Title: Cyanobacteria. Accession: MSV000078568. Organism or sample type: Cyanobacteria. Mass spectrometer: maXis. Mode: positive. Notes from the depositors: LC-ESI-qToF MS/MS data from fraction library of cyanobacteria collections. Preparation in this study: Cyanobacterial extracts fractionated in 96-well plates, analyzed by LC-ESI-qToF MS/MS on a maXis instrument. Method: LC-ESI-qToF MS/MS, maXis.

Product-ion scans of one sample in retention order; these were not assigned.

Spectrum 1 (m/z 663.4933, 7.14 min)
strong (>30%): 345.239
medium (5-30%): 339.258 341.213 345.202 346.244

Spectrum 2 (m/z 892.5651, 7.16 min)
strong (>30%): 137.093 221.015 345.243 375.199 472.184 513.349 519.167 532.912 553.251 560.343 581.278 596.359 609.328 610.349 654.282 696.345 697.348 710.785 778.491 831.520 842.494 890.507

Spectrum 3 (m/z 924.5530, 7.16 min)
strong (>30%): 922.008 923.013
medium (5-30%): 163.124 236.993 243.165 250.911 251.072 313.187 395.231 432.180 477.169 489.303 509.263 539.053 552.332 583.256 659.013 749.465 789.984 806.514 875.535 894.507

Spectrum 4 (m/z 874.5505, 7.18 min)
strong (>30%): 578.333 759.447 760.448
medium (5-30%): 226.948 346.250 431.196 440.359 525.311 527.337 565.309 611.366 632.346 633.345 650.354 658.472 703.424 759.630 761.451 762.448 773.824 777.483 871.558

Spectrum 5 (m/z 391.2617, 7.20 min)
strong (>30%): 223.132 235.132 343.222 345.243 361.232 389.271
medium (5-30%): 97.078 193.117 234.122 234.158 236.138 274.189 275.164 321.202 321.234 322.224 322.253 346.242 357.142 369.670 388.242 389.195

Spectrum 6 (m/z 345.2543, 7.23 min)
strong (>30%): 154.074 343.221
medium (5-30%): 73.886 100.075 121.104 129.076 142.079 143.070 145.100 153.068 175.110 198.108 213.162 215.142 223.166 224.863 239.185 270.286 273.181 276.160 291.200 343.111

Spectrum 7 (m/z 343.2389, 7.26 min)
strong (>30%): 131.082 132.075 133.060 142.186 156.113 161.135 171.113 198.983 217.117 234.138 249.186 275.168 276.165 286.318 294.148 301.209 305.239 309.134 322.196 332.727 341.204 341.271

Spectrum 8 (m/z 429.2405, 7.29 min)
strong (>30%): 361.235 383.217
medium (5-30%): 159.126 223.133 226.953 227.152 234.161 235.127 238.260 251.167 263.171 266.158 274.194 275.157 285.184 285.251 315.193 316.193 343.224 344.233 362.236 384.215

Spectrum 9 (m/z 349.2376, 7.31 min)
strong (>30%): 238.144 261.144 279.129 297.135 300.185 340.211
medium (5-30%): 121.099 220.146 246.136 267.093 273.119 275.192 300.689 308.185 311.153 314.698 318.151 319.162 320.198 320.704 347.182 347.242

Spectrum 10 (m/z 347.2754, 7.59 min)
strong (>30%): 345.237
medium (5-30%): 141.071 167.071 185.137 205.114 235.134 237.118 237.159 249.262 252.189 267.158 279.130 281.198 299.204 300.924 343.219

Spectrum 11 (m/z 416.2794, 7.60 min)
strong (>30%): 347.260 348.258 348.288
medium (5-30%): 146.075 159.126 171.027 188.105 193.079 211.104 235.121 251.182 267.164 271.953 288.923 330.041 349.228 350.890 352.011 352.811 369.837 401.169 414.242

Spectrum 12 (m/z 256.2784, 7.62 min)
strong (>30%): 108.090 111.083 121.104 135.116 160.910 163.964 165.023 178.986 180.092 184.974 190.127 194.073 205.011 213.924 232.144 237.167 239.194 240.257 241.078 252.982

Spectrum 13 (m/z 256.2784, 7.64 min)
strong (>30%): 123.116 135.123 137.098 151.105 158.154 161.140 178.986 187.009 207.177 213.139 217.879

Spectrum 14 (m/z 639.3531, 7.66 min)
strong (>30%): 279.087 385.233 387.718 421.245 463.741 465.227 466.234 468.780 470.268 476.243 522.299 566.288 567.288 594.315 595.330 607.291
medium (5-30%): 400.279 434.759 468.221 550.194 550.287 636.341

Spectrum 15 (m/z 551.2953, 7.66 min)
strong (>30%): 193.984 225.111 227.151 305.258 341.180 393.105 429.201 435.235 448.226 460.227 461.229 463.201 479.242 511.337 523.274 526.996 533.245 535.255 535.328 535.379 546.336 548.454

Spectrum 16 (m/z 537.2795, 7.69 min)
strong (>30%): 343.220 407.191 437.244 449.198 508.212 509.258 510.258 535.235
medium (5-30%): 172.111 203.073 220.936 275.162 294.017 375.154 375.965 423.216 435.282 451.259 475.261 494.299 511.263 522.338

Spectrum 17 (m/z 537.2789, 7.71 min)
strong (>30%): 235.137 421.203 437.226 449.196 464.208 480.206 481.254 509.257 511.260 535.248
medium (5-30%): 109.044 144.069 200.949 226.950 248.179 285.132 330.913 435.207 436.204 465.860 510.654 520.917

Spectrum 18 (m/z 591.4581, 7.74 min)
strong (>30%): 411.362
medium (5-30%): 137.132 160.111 161.087 165.048 165.071 177.141 229.159 239.132 263.124 281.132 288.164 319.087 322.237 329.247 411.429 412.355 429.369 516.665 522.243 589.299 589.389

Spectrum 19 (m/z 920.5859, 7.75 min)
strong (>30%): 109.067 137.096 158.965 193.102 219.097 250.127 254.237 299.150 302.220 411.100 484.313 524.966 567.963 580.350 611.250 667.701 671.857 677.979 789.988 816.729 917.511 918.532

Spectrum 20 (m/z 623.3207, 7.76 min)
strong (>30%): 561.247 562.248
medium (5-30%): 143.087 257.085 263.124 327.207 436.267 472.753 473.218 483.127 487.242 505.262 517.256 518.263 533.254 535.222 546.256 563.259 573.252 574.250 618.360 621.401

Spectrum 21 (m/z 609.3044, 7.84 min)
strong (>30%): 489.190 535.231 537.250
medium (5-30%): 136.114 159.096 195.120 217.202 270.315 275.198 277.229 343.393 421.193 431.170 434.212 439.239 444.761 509.360 521.298 538.263 567.309 578.195 582.278

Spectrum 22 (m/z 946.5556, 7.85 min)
strong (>30%): 128.107 156.101 182.118 213.159 243.168 442.201 704.338 734.345 819.398
medium (5-30%): 157.112 184.043 252.106 294.201 351.161 379.250 443.207 511.287 619.289 706.353 833.462 861.446 862.434

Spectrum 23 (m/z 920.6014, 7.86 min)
strong (>30%): 139.074 222.123 243.947 249.120 272.160 288.931 341.191 378.229 382.152 479.211 487.228 586.231 618.374 645.846 677.981 678.158 763.876 805.457 876.760 894.500 913.506 918.468

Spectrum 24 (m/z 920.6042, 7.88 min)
strong (>30%): 158.968 233.228 249.131 250.127 379.919 386.169 450.909 457.537 472.918 510.246 511.779 524.096 567.334 587.534 593.694 600.325 713.750 749.423 803.878 888.489 894.514 917.517

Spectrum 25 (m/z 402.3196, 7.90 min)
strong (>30%): 400.283
medium (5-30%): 95.088 122.065 155.141 207.100 228.930 259.198 270.080 275.073 275.106 277.217 288.926 291.189 293.216 345.238 374.382 383.184 383.219 393.216 399.302 400.211

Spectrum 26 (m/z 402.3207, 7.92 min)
strong (>30%): 400.283
medium (5-30%): 85.995 99.081 123.039 170.089 198.955 200.961 207.143 215.028 229.159 275.103 286.057 300.183 335.264 357.826 364.249 380.909 385.208 385.653 399.305 399.733 400.382

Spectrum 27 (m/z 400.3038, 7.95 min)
strong (>30%): 98.964 194.931 201.158 264.039 265.068 266.966 267.093 273.174 275.093 286.306 291.240 297.799 304.265 307.864 311.194 321.153 344.198 350.673 356.127 379.694 393.259 394.306

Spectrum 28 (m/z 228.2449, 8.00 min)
strong (>30%): 110.102 113.074 135.079 135.113 145.928 147.067 150.060 154.128 158.970 163.942 166.956 175.065 175.819 186.958 196.138 201.163 205.134 211.231 217.275 219.067 221.092 225.077

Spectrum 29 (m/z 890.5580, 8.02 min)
strong (>30%): 163.905 226.985 250.158 252.970 270.122 277.119 319.180 333.255 341.004 354.734 470.177 593.756 594.315 666.365 733.903 739.314 747.460 775.449 828.536 831.517 878.357 888.501

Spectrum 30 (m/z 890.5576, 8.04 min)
strong (>30%): 220.965 225.125 226.954 270.985 363.265 385.133 398.158 413.214 464.233 528.330 535.316 561.338 579.263 594.331 599.164 649.351 694.324 695.330 775.438 776.440 777.436 888.514

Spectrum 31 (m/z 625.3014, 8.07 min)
strong (>30%): 424.895 488.229 493.257 521.260 522.258 537.247 538.254 562.238 565.240 566.253 608.246 623.282
medium (5-30%): 299.090 421.896 430.916 466.240 467.235 503.238 523.255 539.254 548.234 623.698

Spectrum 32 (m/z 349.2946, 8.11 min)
strong (>30%): 109.103 110.965 140.104 151.094 185.102 238.107 253.192 270.139 270.326 270.918 301.206 322.341 332.116 347.183 347.254
medium (5-30%): 108.052 137.062 199.132 249.184 278.941 325.105 333.238

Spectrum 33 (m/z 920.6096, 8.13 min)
strong (>30%): 167.147 226.948 250.118 291.155 320.123 357.194 455.254 492.986 592.341 633.011 665.706 677.965 719.847 735.417 750.293 789.977 806.789 835.019 851.027 854.815 895.488 916.529

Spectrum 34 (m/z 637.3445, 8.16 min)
strong (>30%): 561.249 562.253
medium (5-30%): 517.260 533.253 547.269 563.258 564.263
weak (<5%): 546.267 548.275

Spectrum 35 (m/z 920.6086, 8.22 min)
strong (>30%): 93.070 158.969 202.145 226.954 244.140 249.127 295.059 337.088 356.914 364.260 389.268 506.122 519.169 560.278 613.928 643.289 665.921 783.427 789.280 791.002 822.268 863.253

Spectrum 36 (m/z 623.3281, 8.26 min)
strong (>30%): 421.239 477.227 494.261 503.247 504.249 516.243 521.249 531.241 532.240 533.251 534.256 538.263 549.252 550.257 551.273 559.236 560.238 605.276
medium (5-30%): 485.232 495.272 518.245 607.281

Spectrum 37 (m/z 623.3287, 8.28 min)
strong (>30%): 465.225 485.234 503.241 521.247 522.253 531.241 532.244 550.257 551.258 552.271 559.233 560.237 605.279
medium (5-30%): 421.228 475.213 476.222 487.249 507.239 515.249 533.246 534.257 549.246

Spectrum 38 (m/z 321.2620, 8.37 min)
strong (>30%): 145.101 165.013 175.147 188.130 199.137 241.270 257.117 276.209 287.199 303.214 319.157 319.231
medium (5-30%): 115.949 195.104 209.112 231.133 231.215 259.208 273.188 301.090 303.942 305.289

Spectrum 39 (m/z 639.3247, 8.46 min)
strong (>30%): 451.212 452.219 465.230 466.236 493.262 521.254 523.236 537.248 538.255 539.261 547.231 565.243 566.246 637.302
medium (5-30%): 422.239 492.221 503.240 505.254 509.219 522.258 526.241 567.267

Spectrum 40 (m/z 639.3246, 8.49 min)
strong (>30%): 451.214 465.227 466.237 492.215 493.256 494.260 503.244 521.257 523.236 538.255 539.262 565.247 566.247 637.300
medium (5-30%): 504.246 509.218 527.262 537.254 540.259 547.232 567.250 621.272

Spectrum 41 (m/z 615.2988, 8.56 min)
strong (>30%): 539.239
medium (5-30%): 82.096 182.077 193.003 219.100 226.951 248.123 249.152 292.899 356.904 378.241 447.206 505.674 510.201 510.586 524.211 525.236 533.253 537.618 538.407 540.246 541.264

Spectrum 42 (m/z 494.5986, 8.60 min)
strong (>30%): 144.015 195.098 226.951 242.300 271.324 279.151 285.193 288.927 289.931 317.214 320.857 328.237 347.265 356.904 360.824 383.133 393.204 396.271 429.176 449.224 451.479 469.944

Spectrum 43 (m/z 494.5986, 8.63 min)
strong (>30%): 188.101 226.953 264.893 267.120 283.178 288.924 307.188 316.732 324.109 331.215 403.209 447.342 448.415 492.514
medium (5-30%): 133.086 166.831 309.189 387.245 406.669 424.905 425.890 491.812

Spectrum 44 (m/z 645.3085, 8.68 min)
strong (>30%): 206.915 301.210 305.110 310.159 387.246 463.746 537.221 538.227 555.239 571.227 584.432 601.283 602.277 602.421 607.427 625.432 626.428
medium (5-30%): 230.125 311.159 462.248 471.245 557.232

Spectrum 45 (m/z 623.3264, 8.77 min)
strong (>30%): 201.165 227.143 263.122 306.275 315.123 351.303 420.226 445.777 485.211 486.244 488.165 506.195 522.253 531.240 533.259 549.267 550.258 551.270 552.270 585.066 605.271 606.294

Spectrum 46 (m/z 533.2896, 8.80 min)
strong (>30%): 219.128 226.819 232.121 289.142 405.214 434.208 435.255 447.220 462.245 463.108 463.278 464.285 465.234 474.320 486.205 488.227 493.358 506.245 507.275 508.280 515.239 520.266

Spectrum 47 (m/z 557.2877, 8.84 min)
strong (>30%): 76.988 133.085 253.054 273.138 288.927 301.218 341.208 354.055 361.768 407.084 427.766 438.182 439.258 443.211 449.011 472.979 482.166 515.239 515.311 539.237 552.023 555.314

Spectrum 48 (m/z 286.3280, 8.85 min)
strong (>30%): 284.295
medium (5-30%): 105.068 142.157 151.138 179.164 255.173 269.307
weak (<5%): 116.109

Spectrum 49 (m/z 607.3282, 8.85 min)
strong (>30%): 447.221 461.231 505.229 533.256 534.258 535.270 536.271
medium (5-30%): 180.223 296.196 297.118 338.355 448.256 459.225 460.223 478.237 507.281 519.252 520.242 536.404 589.278 603.832 605.283

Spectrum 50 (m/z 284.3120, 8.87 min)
strong (>30%): 139.106 164.165 165.168 181.164 196.135 217.858 242.243 242.894 247.240 265.254 266.292 272.320

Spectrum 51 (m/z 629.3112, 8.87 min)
strong (>30%): 539.241 540.244
medium (5-30%): 132.091 137.095 214.133 220.932 226.949 351.122 352.798 396.290 441.312 483.239 492.137 493.900 510.200 511.204 524.219 541.245 544.518 583.228 584.230 587.266

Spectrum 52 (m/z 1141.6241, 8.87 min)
strong (>30%): 535.270 536.271 607.291
medium (5-30%): 533.252 537.275 608.297 609.299

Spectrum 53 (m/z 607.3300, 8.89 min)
strong (>30%): 533.255 534.258 535.269
medium (5-30%): 447.218 460.226 461.232 462.238 505.223 519.239 536.272 537.275 550.256 551.262
weak (<5%): 448.220 489.264 506.229 520.241 578.251 579.293

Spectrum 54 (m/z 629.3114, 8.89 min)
strong (>30%): 539.243 540.244
medium (5-30%): 510.197 511.210 541.244 583.233
weak (<5%): 288.917

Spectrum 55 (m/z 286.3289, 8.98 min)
strong (>30%): 284.296
medium (5-30%): 125.094 131.004 140.107 172.055 174.904 183.030 184.165 186.989 207.138 220.936 233.092 243.045 245.879 268.295 269.182 269.956 270.278 282.686

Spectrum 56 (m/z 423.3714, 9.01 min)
strong (>30%): 164.087 184.086 189.169 195.007 216.930 223.907 288.919 295.196 313.201 327.200 327.787 349.225 356.905 357.145 364.189 380.971 382.195 385.178 385.739 406.344 416.368 421.229

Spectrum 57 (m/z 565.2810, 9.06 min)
strong (>30%): 362.928 420.228 492.218 503.244 504.247 505.226 521.260 537.249
medium (5-30%): 158.965 226.951 387.317 430.916 434.243 452.216 461.226 473.199 475.249 493.227 494.259 499.121 522.252 538.257

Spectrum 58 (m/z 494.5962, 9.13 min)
strong (>30%): 172.113 177.092 226.951 242.283 279.834 288.922 290.925 327.172 356.921 381.296 433.132 480.587 489.892 492.550

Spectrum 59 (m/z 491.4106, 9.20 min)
strong (>30%): 182.893 220.928 249.155 261.106 270.319 288.926 354.901 356.905 378.382 381.002 418.255 463.528 489.293

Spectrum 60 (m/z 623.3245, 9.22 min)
strong (>30%): 550.258 551.259
medium (5-30%): 226.952 407.229 450.239 460.250 463.213 464.211 477.230 478.238 479.243 490.236 521.224 531.870 534.287 535.234 536.245 552.263 557.568 595.254 596.259 620.715

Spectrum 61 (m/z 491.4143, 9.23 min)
strong (>30%): 115.106 235.075 242.286 251.762 270.321 286.315 288.922 325.968 346.963 356.910 365.148 408.157 424.895 437.196 471.787 488.300 489.388 489.804

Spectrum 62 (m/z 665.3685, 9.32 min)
strong (>30%): 561.290 562.285 589.279 590.281 591.299 592.306
medium (5-30%): 158.965 226.950 231.040 240.850 372.023 394.235 433.240 460.868 493.103 499.253 601.281 602.278 628.931 647.316 663.377 663.464

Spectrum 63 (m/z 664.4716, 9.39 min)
strong (>30%): 146.092 226.952 263.151 288.922 290.226 305.169 315.212 344.819 477.303 495.257 498.908 527.958 589.283 596.292 653.467 653.741 658.787 660.965 661.294 661.384 661.471 662.449
